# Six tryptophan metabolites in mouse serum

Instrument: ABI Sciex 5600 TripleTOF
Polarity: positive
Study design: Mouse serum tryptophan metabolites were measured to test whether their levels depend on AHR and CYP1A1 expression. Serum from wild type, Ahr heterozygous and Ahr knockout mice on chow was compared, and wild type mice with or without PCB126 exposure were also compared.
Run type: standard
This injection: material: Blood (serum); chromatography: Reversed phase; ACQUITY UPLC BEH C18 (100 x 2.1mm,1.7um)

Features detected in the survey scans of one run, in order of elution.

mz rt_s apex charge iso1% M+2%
445.764 1101 5.1e2 - - -
118.086 1101 3.7e2 - - -
128.959 1101 3.0e2 - - -
406.837 1103 7.9e2 - - -
728.554 1103 7.1e2 - - -
432.764 1103 6.6e2 - - -
809.090 1103 5.7e2 - - -
353.159 1103 4.8e2 - - -
771.559 1106 8.3e2 - - -
810.030 1106 8.2e2 - - -
407.757 1106 5.5e2 2 77 -
810.081 1109 8.1e2 - - -
805.562 1109 7.6e2 - - -
774.646 1109 7.3e2 - - -
789.545 1109 6.6e2 - - -
803.622 1109 6.6e2 - - -
663.456 1109 6.2e2 - - -
651.528 1109 5.9e2 - - -
409.755 1109 5.2e2 - - -
810.008 1109 5.2e2 - - -
719.573 1109 4.1e2 - - -
661.532 1109 3.8e2 - - -
766.655 1111 8.2e2 - - -
545.402 1111 7.6e2 - - -
604.537 1111 7.3e2 - - -
493.388 1111 6.3e2 - - -
226.180 1111 4.6e2 - - -
865.522 1111 4.2e2 - - -
380.209 1111 4.0e2 - - -
908.503 1114 8.4e2 - - -
822.086 1114 8.1e2 - - -
849.550 1114 5.1e2 - - -
838.562 1116 8.2e2 - - -
807.639 1116 7.9e2 - - -
814.677 1116 7.3e2 - - -
840.636 1116 6.7e2 - - -
467.370 1116 5.8e2 - - -
452.395 1116 5.3e2 - - -
400.338 1116 4.8e2 - - -
250.178 1116 4.1e2 - - -
150.127 1116 2.8e2 - - -
888.525 1119 8.2e2 - - -
898.166 1119 7.2e2 - - -
816.566 1119 7.0e2 - - -
878.521 1119 6.4e2 - - -
422.760 1119 6.1e2 - - -
803.050 1119 5.7e2 - - -
362.169 1119 4.9e2 - - -
392.283 1119 4.6e2 - - -
664.452 1119 4.6e2 - - -
745.595 1119 3.7e2 - - -
427.284 1119 2.8e2 - - -
604.534 1122 7.5e2 - - -
213.109 1122 5.7e2 - - -
605.542 1122 5.4e2 - - -
371.817 1122 4.7e2 - - -
436.393 1122 3.4e2 - - -
320.164 1122 3.4e2 - - -
927.723 1124 7.1e2 - - -
686.903 1124 6.6e2 - - -
846.587 1124 5.9e2 - - -
866.532 1124 5.3e2 - - -
842.968 1124 5.0e2 - - -
709.515 1124 4.7e2 - - -
182.961 1124 4.4e2 - - -
717.570 1124 3.7e2 - - -
384.324 1127 7.8e2 - - -
927.712 1127 5.5e2 - - -
766.605 1127 4.8e2 - - -
870.541 1127 4.4e2 - - -
420.763 1127 3.2e2 - - -
826.563 1129 8.0e2 2 112 -
899.689 1129 7.3e2 - - -
830.074 1129 6.5e2 2 110 -
912.524 1132 6.8e2 - - -
436.771 1132 6.5e2 - - -
844.528 1132 6.1e2 - - -
832.077 1132 6.0e2 - - -
790.542 1132 5.8e2 - - -
766.642 1132 5.5e2 - - -
876.567 1132 5.4e2 - - -
893.556 1132 5.1e2 - - -
718.534 1132 5.1e2 - - -
840.527 1132 4.5e2 - - -
720.582 1132 4.2e2 - - -
243.883 1132 4.1e2 - - -
617.507 1132 3.5e2 - - -
850.552 1134 8.1e2 - - -
788.541 1134 7.9e2 - - -
889.521 1134 5.9e2 - - -
391.781 1134 5.9e2 - - -
816.059 1134 5.8e2 - - -
416.785 1134 4.7e2 - - -
803.571 1134 3.2e2 - - -
817.579 1137 8.1e2 - - -
863.630 1137 7.2e2 - - -
823.096 1137 6.8e2 - - -
756.579 1137 6.8e2 - - -
743.580 1137 6.2e2 - - -
862.503 1137 6.1e2 - - -
